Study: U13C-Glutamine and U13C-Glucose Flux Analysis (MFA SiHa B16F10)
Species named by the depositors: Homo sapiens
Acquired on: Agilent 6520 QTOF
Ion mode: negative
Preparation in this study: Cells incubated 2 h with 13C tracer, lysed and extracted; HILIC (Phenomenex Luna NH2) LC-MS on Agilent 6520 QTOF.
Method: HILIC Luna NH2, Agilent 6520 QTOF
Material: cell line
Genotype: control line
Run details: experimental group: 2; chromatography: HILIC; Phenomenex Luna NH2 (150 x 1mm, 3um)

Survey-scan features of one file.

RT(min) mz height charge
0.47 844.641 4.5e3 -
0.55 808.666 4.1e3 -
0.70 846.635 3.1e3 -
1.82 417.073 1.8e4 1
1.82 326.031 3.6e3 -
1.82 435.084 2.9e3 -
2.03 247.044 4.6e3 -
2.10 445.187 5.3e3 -
2.17 473.220 3.3e3 1
2.18 205.159 3.2e3 -
2.47 599.232 4.1e3 1
2.53 441.132 6.1e3 -
2.53 465.163 2.9e3 -
2.55 211.079 4.3e3 -
2.55 235.181 3.3e3 -
2.57 996.010 7.3e3 1
2.57 966.997 5.3e3 -
2.58 59.015 7.3e3 -
2.58 580.361 3.7e3 1
2.60 391.288 8.4e3 1
2.60 331.267 5.8e3 1
2.60 443.130 3.1e3 1
2.62 554.344 3.8e3 -
2.67 417.073 3.1e3 -
2.68 388.155 1.3e4 1
2.87 865.502 3.9e3 1
2.93 421.226 4.8e4 1
2.98 307.194 4.7e3 1
2.98 337.205 3.1e3 1
3.00 733.549 3.7e3 1
3.00 321.211 3.2e3 1
3.03 465.303 1.6e4 1
3.05 293.179 1.7e4 1
3.07 819.521 3.7e3 1
3.10 759.565 6.6e3 1
3.10 309.175 3.4e3 1
3.10 353.201 3.1e3 1
3.12 279.163 7.1e3 -
3.15 339.199 4.4e3 1
3.17 265.148 3.9e4 1
